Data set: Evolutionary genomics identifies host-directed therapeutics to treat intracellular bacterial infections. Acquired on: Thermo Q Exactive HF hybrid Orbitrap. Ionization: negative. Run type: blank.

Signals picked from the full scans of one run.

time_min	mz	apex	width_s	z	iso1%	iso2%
5.51	813.5914	9.2e4	3	-	-	-
5.51	443.3378	9.2e4	12	-	-	-
5.52	792.3940	2.4e5	3	-	-	-
5.52	421.2995	1.9e5	7	-	-	-
5.52	835.6335	1.9e5	4	-	-	-
5.52	409.4052	1.9e5	7	-	-	-
5.52	271.2280	1.6e5	4	-	-	-
5.52	311.2956	1.6e5	17	-	-	-
5.52	505.3533	1.6e5	5	-	-	-
5.52	672.4165	1.1e5	4	-	-	-
5.53	344.1353	3.0e5	6	-	-	-
5.53	746.5148	2.6e5	4	-	-	-
5.53	654.5405	2.1e5	11	-	-	-
5.53	793.6002	2.0e5	3	-	-	-
5.53	338.1973	1.7e5	3	-	-	-
5.53	226.0900	1.6e5	6	-	-	-
5.53	273.9788	1.5e5	4	-	-	-
5.53	461.2911	1.2e5	7	-	-	-
5.53	405.2680	1.1e5	3	-	-	-
5.53	493.3595	2.9e5	6	-	-	-
5.53	742.3053	2.2e5	4	-	-	-
5.53	639.5214	2.2e5	9	-	-	-
5.53	409.2449	1.4e5	8	-	-	-
5.53	378.1533	1.3e5	3	-	-	-
5.53	634.5063	1.2e5	3	-	-	-
5.53	316.1042	1.1e5	9	-	-	-
5.53	407.2835	1.1e5	7	-	-	-
5.53	301.2172	1.1e5	9	-	-	-
5.53	355.1876	1.0e5	8	-	-	-
5.53	374.2731	9.5e4	5	-	-	-
5.54	419.3201	2.4e5	7	-	-	-
5.54	962.6162	2.3e5	6	-	-	-
5.54	947.5963	2.3e5	6	-	-	-
5.54	292.1919	2.1e5	9	-	-	-
5.54	745.2802	1.7e5	4	-	-	-
5.54	878.6025	1.6e5	5	-	-	-
5.54	728.2904	1.5e5	2	-	-	-
5.54	391.3038	1.4e5	8	-	-	-
5.54	255.2254	1.3e5	6	-	-	-
5.54	892.6183	1.2e5	4	-	-	-
5.54	782.3734	1.1e5	3	-	-	-
5.55	784.3518	2.9e5	3	-	-	-
5.55	798.3684	2.6e5	3	-	-	-
5.55	1043.6158	1.5e5	7	-	-	-
5.55	675.3909	2.8e5	38	-	-	-
5.55	239.1286	1.7e5	6	-	-	-
5.55	822.3790	1.5e5	3	-	-	-
5.55	788.5455	1.2e5	6	-	-	-
5.55	402.2943	1.1e5	8	-	-	-
5.56	853.2739	2.7e5	3	-	-	-
5.56	483.3282	1.5e5	12	-	-	-
5.56	822.6164	1.4e5	4	-	-	-
5.56	667.5518	1.3e5	10	-	-	-
5.56	804.5759	8.8e4	5	-	-	-
5.57	469.2660	1.4e5	8	-	-	-
5.57	978.6029	1.1e5	2	-	-	-
5.57	561.3045	9.3e4	5	-	-	-
5.57	626.5093	8.3e4	7	-	-	-
5.58	676.3934	1.1e5	3	-	-	-
5.58	463.3463	1.3e5	5	-	-	-
5.58	337.3115	1.3e5	7	-	-	-
5.58	441.3226	9.7e4	13	-	-	-
5.58	404.3099	8.3e4	3	-	-	-
5.59	450.3649	1.2e5	3	-	-	-
5.59	740.5255	8.6e4	2	-	-	-
5.59	379.2800	7.6e4	3	-	-	-
5.60	618.4799	2.8e5	4	-	-	-
5.60	449.3614	2.5e5	5	-	-	-
5.60	658.3676	1.3e5	5	-	-	-
5.60	276.9918	9.3e4	12	-	-	-
5.61	724.3316	1.6e5	4	-	-	-
5.61	842.5928	1.1e5	6	-	-	-
5.61	435.3456	1.1e5	4	-	-	-
5.61	531.3657	1.0e5	4	-	-	-
5.61	666.5112	8.5e4	12	-	-	-
5.61	413.3636	7.9e4	3	-	-	-
5.61	783.3333	2.5e5	4	-	-	-
5.61	686.4671	2.3e5	4	-	-	-
5.61	674.4829	1.9e5	4	-	-	-
5.61	656.5071	1.5e5	3	-	-	-
5.61	525.3721	1.1e5	5	-	-	-
5.61	834.3052	1.1e5	4	-	-	-
5.62	662.4823	2.7e5	4	-	-	-
5.62	608.4512	1.1e5	3	-	-	-
5.62	673.4825	9.6e4	6	-	-	-
5.62	754.3417	8.5e4	4	-	-	-
5.62	763.5711	7.1e4	2	-	-	-
5.63	573.4273	7.3e4	4	-	-	-
5.63	440.3101	1.0e5	11	-	-	-
5.63	305.0231	8.8e4	6	-	-	-
5.64	757.3165	2.2e5	4	-	-	-
5.64	393.1722	9.2e4	11	-	-	-
5.64	773.3116	1.5e5	4	1	39	-
5.64	706.3209	1.4e5	5	-	-	-
5.64	615.4963	9.6e4	7	-	-	-
5.64	344.9793	8.8e4	9	-	-	-
5.65	772.2680	2.6e5	3	-	-	-
5.65	837.2790	1.4e5	4	-	-	-
5.65	767.5125	8.9e4	4	-	-	-
5.65	467.3047	7.3e4	7	-	-	-
5.65	295.2642	7.2e4	10	-	-	-
5.66	301.7938	2.4e5	4	-	-	-
5.66	689.5369	9.9e4	6	-	-	-
5.66	282.2802	8.9e4	4	-	-	-
5.66	835.2642	2.4e5	4	1	45	-
5.66	873.5602	1.2e5	4	1	57	-
5.66	368.2465	1.2e5	14	-	-	-
5.66	355.1876	7.4e4	9	-	-	-
5.67	794.5312	2.4e5	4	-	-	-
5.67	708.5491	2.3e5	4	-	-	-
5.67	390.2944	1.2e5	3	-	-	-
5.67	859.5446	1.1e5	5	-	-	-
5.67	459.3275	9.4e4	12	-	-	-
5.67	773.2713	9.0e4	4	-	-	-
5.67	826.5981	8.1e4	5	-	-	-
5.67	465.3238	7.9e4	7	-	-	-
5.67	672.4986	7.6e4	5	-	-	-
5.67	634.3466	7.1e4	8	-	-	-
5.68	777.5415	1.5e5	5	1	54	-
5.68	776.2647	9.5e4	4	-	-	-
5.68	586.3279	1.2e5	13	-	-	-
5.68	712.5628	8.0e4	3	-	-	-
5.68	316.1041	7.6e4	8	-	-	-
5.68	791.2823	7.0e4	5	-	-	-
5.69	510.3498	1.7e5	12	-	-	-
5.69	793.2535	1.2e5	3	-	-	-
5.69	676.3936	1.1e5	7	1	40	-
5.69	766.2338	7.3e4	2	-	-	-
5.69	365.2674	7.1e4	12	-	-	-
5.69	777.5870	1.9e5	5	1	46	-
5.69	517.3002	7.6e4	6	-	-	-
5.69	446.3563	7.4e4	10	-	-	-
5.70	445.2218	1.0e5	7	-	-	-
5.70	790.2787	2.1e5	4	-	-	-
5.71	762.5665	2.8e5	4	1	40	-
5.71	852.6128	9.1e4	3	-	-	-
5.72	1138.3251	1.1e5	4	-	-	-
5.72	387.0264	7.3e4	8	-	-	-
5.72	804.5182	1.4e5	4	1	53	-
5.72	747.4312	1.4e5	14	-	-	-
5.72	443.3380	7.8e4	9	-	-	-
5.73	740.5258	7.1e4	3	-	-	-
5.73	434.3385	7.0e4	3	-	-	-
5.73	298.2468	6.9e4	8	-	-	-
5.73	312.1721	1.2e5	14	-	-	-
5.73	842.5937	1.0e5	4	1	46	-
5.74	461.2916	8.5e4	11	-	-	-
5.74	760.3136	6.9e4	2	-	-	-
5.75	1173.7614	2.4e5	4	-	-	-
5.75	710.3185	1.1e5	4	-	-	-
5.76	748.5305	2.3e5	5	1	44	-
5.78	779.5646	1.9e5	2	-	-	-
5.78	285.2706	1.3e5	3	-	-	-
5.78	339.3270	1.1e5	5	-	-	-
5.78	650.2945	2.0e5	3	-	-	-
5.78	680.5566	1.9e5	8	-	-	-
5.79	344.1355	2.0e5	8	-	-	-
5.79	283.2560	1.8e5	3	-	-	-
5.80	365.3424	2.3e5	5	-	-	-
5.80	798.3682	3.0e5	3	-	-	-
5.80	706.3407	2.5e5	3	-	-	-
5.80	563.4322	2.0e5	4	-	-	-
5.81	721.3595	2.9e5	3	-	-	-
5.82	280.2363	2.4e5	6	-	-	-
5.82	391.2738	1.7e5	5	-	-	-
5.84	830.3331	2.3e5	4	-	-	-
5.84	283.2558	2.0e5	4	-	-	-
5.84	445.2603	1.7e5	17	-	-	-
5.85	665.5370	2.0e5	30	-	-	-
5.85	292.1920	1.8e5	12	-	-	-
5.85	333.2800	1.2e5	5	-	-	-
5.86	968.5837	1.5e5	4	-	-	-
5.86	794.5493	1.4e5	5	-	-	-
5.86	377.2591	8.7e4	4	-	-	-
5.86	982.6000	1.4e5	4	-	-	-
5.87	903.5710	1.5e5	4	-	-	-
5.87	636.5215	1.4e5	6	-	-	-
5.88	801.5773	2.9e5	5	1	51	-
5.88	637.5052	1.3e5	4	-	-	-
5.88	676.3938	1.2e5	15	-	-	-
5.88	688.5541	8.2e4	4	-	-	-
5.88	561.3039	7.4e4	4	-	-	-
5.88	795.5532	6.9e4	2	-	-	-
5.89	662.5381	1.3e5	3	-	-	-
5.89	823.6184	8.7e4	4	-	-	-
5.89	608.4914	7.0e4	2	-	-	-
5.89	708.3365	1.3e5	4	-	-	-
5.89	765.3612	1.2e5	4	-	-	-
5.89	390.2945	7.9e4	5	-	-	-
5.89	702.3654	7.6e4	4	-	-	-
5.89	1050.5871	7.6e4	2	-	-	-
5.90	783.3324	2.7e5	5	1	36	-
5.90	550.3753	1.0e5	3	-	-	-
5.92	338.1974	1.1e5	2	-	-	-
5.92	393.1720	8.6e4	4	-	-	-
5.92	472.2405	2.7e5	16	-	-	-
5.92	857.4053	2.4e5	6	-	-	-
5.92	813.3793	1.6e5	4	-	-	-
5.92	842.4135	1.5e5	11	-	-	-
5.92	316.1042	1.1e5	3	-	-	-
5.92	298.1565	1.0e5	2	-	-	-
5.92	443.3384	8.6e4	2	-	-	-
5.92	789.4778	7.8e4	5	-	-	-
5.93	450.3150	2.0e5	6	-	-	-
5.93	747.4308	1.9e5	10	-	-	-
5.93	912.5966	1.5e5	6	-	-	-
5.93	510.3487	9.7e4	4	-	-	-
5.93	439.2840	9.6e4	2	-	-	-
5.93	586.3276	9.3e4	4	-	-	-
5.94	269.2488	2.4e5	4	-	-	-
5.94	1042.2444	2.4e5	3	1	87	-
5.94	868.6090	2.3e5	3	-	-	-
5.94	555.4424	2.2e5	5	-	-	-
5.94	824.4204	1.5e5	7	-	-	-
5.94	854.4308	1.5e5	6	-	-	-
5.94	736.5326	1.5e5	4	-	-	-
5.94	700.4144	1.5e5	7	-	-	-
5.94	262.0209	1.3e5	9	-	-	-
5.94	926.6123	1.3e5	6	-	-	-
5.94	379.2690	1.1e5	6	-	-	-
5.94	370.2441	9.3e4	5	-	-	-
5.95	507.3758	3.0e5	5	-	-	-
5.95	698.5146	2.8e5	4	-	-	-
5.95	339.3268	2.4e5	6	-	-	-
5.95	337.2058	2.4e5	4	-	-	-
5.95	828.6074	2.1e5	4	-	-	-
5.95	409.2449	1.9e5	6	-	-	-
5.95	397.3324	1.8e5	4	-	-	-
5.95	459.3275	1.8e5	5	-	-	-
5.95	854.5908	1.8e5	3	-	-	-
5.95	405.2678	1.6e5	5	-	-	-
5.95	292.8916	1.6e5	5	-	-	-
5.95	447.2190	1.6e5	3	-	-	-
5.95	658.3675	1.5e5	6	-	-	-
5.95	425.3640	1.5e5	4	-	-	-
5.95	651.5564	1.4e5	4	-	-	-
5.95	455.0139	1.4e5	8	-	-	-
5.95	659.5029	1.3e5	3	-	-	-
5.95	811.6219	1.3e5	4	-	-	-
5.95	223.0279	1.3e5	4	-	-	-
5.95	439.3796	1.2e5	5	-	-	-
5.95	369.3011	1.2e5	4	-	-	-
5.95	655.3929	1.1e5	3	-	-	-
5.95	387.0265	1.1e5	7	-	-	-
5.95	814.3880	1.0e5	4	-	-	-
5.95	572.4821	2.6e5	4	-	-	-
5.95	836.4206	2.1e5	5	1	49	-
5.95	582.5114	2.1e5	4	-	-	-
5.95	310.2025	1.6e5	7	-	-	-
5.95	780.5679	1.6e5	8	-	-	-
5.95	753.5462	1.5e5	4	-	-	-
5.95	271.2282	1.4e5	5	-	-	-
5.95	692.3063	1.4e5	2	-	-	-
5.95	313.0787	1.3e5	3	-	-	-
5.95	375.1793	1.3e5	5	-	-	-
5.95	239.1287	1.2e5	8	-	-	-
5.95	700.5292	1.2e5	2	-	-	-
5.95	448.9965	1.1e5	4	-	-	-
5.95	256.0831	1.1e5	5	-	-	-
5.95	913.6003	1.0e5	4	-	-	-
5.95	633.4889	9.2e4	4	-	-	-
5.96	774.5454	2.5e5	3	-	-	-
5.96	397.2267	2.2e5	4	-	-	-
5.96	621.5838	2.2e5	4	-	-	-
5.96	1044.2446	1.9e5	4	-	-	-
5.96	672.4168	1.7e5	4	-	-	-
5.96	671.4670	1.6e5	4	-	-	-
5.96	813.7030	1.6e5	3	-	-	-
5.96	374.2733	1.5e5	5	-	-	-
5.96	681.5336	1.5e5	4	-	-	-
5.96	819.6386	1.5e5	6	-	-	-
5.96	366.9935	1.4e5	4	-	-	-
5.96	445.3541	1.4e5	5	-	-	-
5.96	453.3954	1.4e5	2	-	-	-
5.96	493.3592	1.1e5	7	-	-	-
5.96	691.5480	9.9e4	8	-	-	-
5.96	383.3173	9.7e4	6	-	-	-
5.96	509.4579	8.6e4	6	-	-	-
5.96	254.9608	7.9e4	6	-	-	-
5.97	838.4356	2.6e5	4	-	-	-
5.97	645.4516	1.7e5	4	-	-	-
5.97	822.4057	1.7e5	4	-	-	-
5.97	699.6343	1.5e5	3	-	-	-
5.97	557.4214	1.5e5	2	-	-	-
5.97	777.5934	1.3e5	5	-	-	-
5.97	440.9981	1.2e5	5	-	-	-
5.97	440.3101	1.0e5	12	-	-	-
5.97	235.1213	9.2e4	5	-	-	-
5.98	423.2758	1.5e5	23	-	-	-
5.98	483.3281	1.3e5	8	-	-	-
5.98	353.3425	1.3e5	4	-	-	-
5.98	305.0233	1.3e5	6	-	-	-
5.98	455.2509	8.9e4	3	-	-	-
5.99	510.3503	8.8e4	8	-	-	-
6.00	638.3329	2.2e5	4	-	-	-
6.01	402.2944	1.0e5	3	-	-	-
6.02	460.3470	2.6e5	4	-	-	-
6.02	338.1975	7.8e4	6	-	-	-
6.02	744.3679	7.8e4	2	-	-	-
6.03	774.3244	1.4e5	4	1	46	68
6.03	829.3744	1.3e5	4	-	-	-
6.03	898.3308	8.5e4	4	1	61	-
6.03	1152.3402	8.2e4	2	-	-	-
6.03	611.4903	7.5e4	5	-	-	-
6.04	686.5385	7.3e4	4	-	-	-
6.04	798.3684	2.8e5	4	1	33	-
6.04	784.3530	1.7e5	5	-	-	-
6.04	822.3777	1.6e5	4	1	42	-
6.04	781.3536	1.1e5	4	-	-	-
6.04	295.2643	6.9e4	7	-	-	-
6.05	416.0221	1.6e5	3	-	-	-
6.05	798.5290	1.1e5	3	-	-	-
6.05	813.3797	1.5e5	5	1	48	-
6.06	852.3393	9.9e4	4	-	-	-
6.06	830.3805	8.4e4	2	-	-	-
6.06	752.3622	7.1e4	4	-	-	-
6.06	563.3420	6.9e4	3	-	-	-
6.07	704.5562	9.5e4	6	-	-	-
6.07	461.2914	7.3e4	5	-	-	-
6.07	591.5733	1.7e5	5	1	43	-
6.07	858.4087	1.1e5	7	-	-	-
6.08	335.2960	7.1e4	7	-	-	-
6.08	666.5405	7.0e4	5	-	-	-
6.08	848.5446	1.6e5	5	-	-	-
6.08	768.3577	1.4e5	5	1	45	-
6.08	783.3756	1.0e5	4	-	-	-
6.08	744.5466	7.5e4	4	-	-	-
6.09	674.3506	1.2e5	4	-	-	-
6.09	758.3287	9.3e4	3	-	-	-
6.09	781.5706	7.4e4	7	-	-	-
6.09	802.3029	1.3e5	3	-	-	-
6.09	443.3380	8.2e4	4	-	-	-
6.09	637.4711	8.0e4	4	-	-	-
6.09	467.3052	6.9e4	7	-	-	-
6.10	782.3730	3.1e5	4	-	-	-
6.10	783.3326	2.1e5	5	-	-	-
6.10	765.3586	9.6e4	3	-	-	-
6.10	328.2366	7.7e4	8	-	-	-
6.11	811.3641	1.3e5	2	-	-	-
6.11	333.2801	1.1e5	23	-	-	-
6.11	824.2927	1.2e5	4	-	-	-
6.11	626.5093	1.1e5	2	-	-	-
6.11	434.9817	8.5e4	5	-	-	-
6.12	749.2875	1.3e5	5	-	-	-
6.12	664.6176	9.5e4	2	-	-	-
6.12	561.3040	8.1e4	10	-	-	-
6.12	784.3362	6.9e4	3	-	-	-
6.13	308.2675	8.0e4	4	-	-	-
6.13	688.5542	7.9e4	12	-	-	-
6.13	778.3027	3.0e5	4	1	26	-
6.13	391.3039	9.9e4	2	-	-	-
6.14	681.5336	1.1e5	7	-	-	-
6.14	277.1812	1.0e5	10	-	-	-
6.15	301.7944	2.8e5	6	-	-	-
6.15	734.3523	1.2e5	3	-	-	-
6.15	289.0871	9.9e4	8	-	-	-
6.15	251.2015	8.4e4	15	-	-	-
6.15	689.5371	7.3e4	6	-	-	-
6.16	604.4591	3.0e5	5	-	-	-
6.16	640.5252	1.0e5	17	-	-	-
6.16	416.0222	8.1e4	8	-	-	-
6.16	638.5086	7.1e4	18	-	-	-
6.16	597.4302	2.4e5	4	1	37	-
6.16	802.5994	1.1e5	4	-	-	-
6.16	781.5707	9.5e4	8	-	-	-
6.16	666.5409	9.3e4	11	-	-	-
6.17	526.4484	8.8e4	3	-	-	-
6.17	267.1967	8.5e4	8	-	-	-
6.18	530.4666	1.3e5	6	-	-	-
6.18	609.4681	7.6e4	4	-	-	-
6.18	509.3749	7.6e4	3	-	-	-
6.18	393.3741	7.6e4	10	-	-	-
6.18	361.1259	6.9e4	10	-	-	-
6.19	535.5212	2.3e5	5	1	43	-
6.19	605.4625	1.5e5	5	-	-	-
6.19	624.5329	1.4e5	4	-	-	-
6.19	778.5989	2.3e5	5	1	59	-
6.19	723.3311	2.1e5	4	-	-	-
6.19	637.4698	1.5e5	4	-	-	-
6.19	705.5649	1.5e5	21	-	-	-
6.19	708.5281	1.3e5	8	-	-	-
6.19	328.2366	9.1e4	4	-	-	-
6.19	257.2394	7.5e4	6	-	-	-
6.20	826.4002	1.4e5	4	-	-	-
6.20	764.5825	1.3e5	5	-	-	-
6.20	640.4440	1.2e5	4	-	-	-
6.20	623.4542	8.4e4	3	-	-	-
6.20	704.5567	7.4e4	11	-	-	-
6.20	298.2470	7.4e4	6	-	-	-
6.21	813.3804	2.3e5	3	-	-	-
6.21	680.5563	1.5e5	27	-	-	-
6.21	812.3842	1.0e5	4	-	-	-
6.21	706.3411	7.3e4	4	-	-	-
6.22	793.3924	1.3e5	5	-	-	-
6.22	794.3481	1.2e5	3	-	-	-
6.22	706.5699	8.9e4	6	-	-	-
6.22	756.3211	1.1e5	4	-	-	-
6.22	689.5368	8.9e4	6	-	-	-
6.22	774.5451	7.8e4	5	-	-	-
6.23	770.3374	1.6e5	4	-	-	-
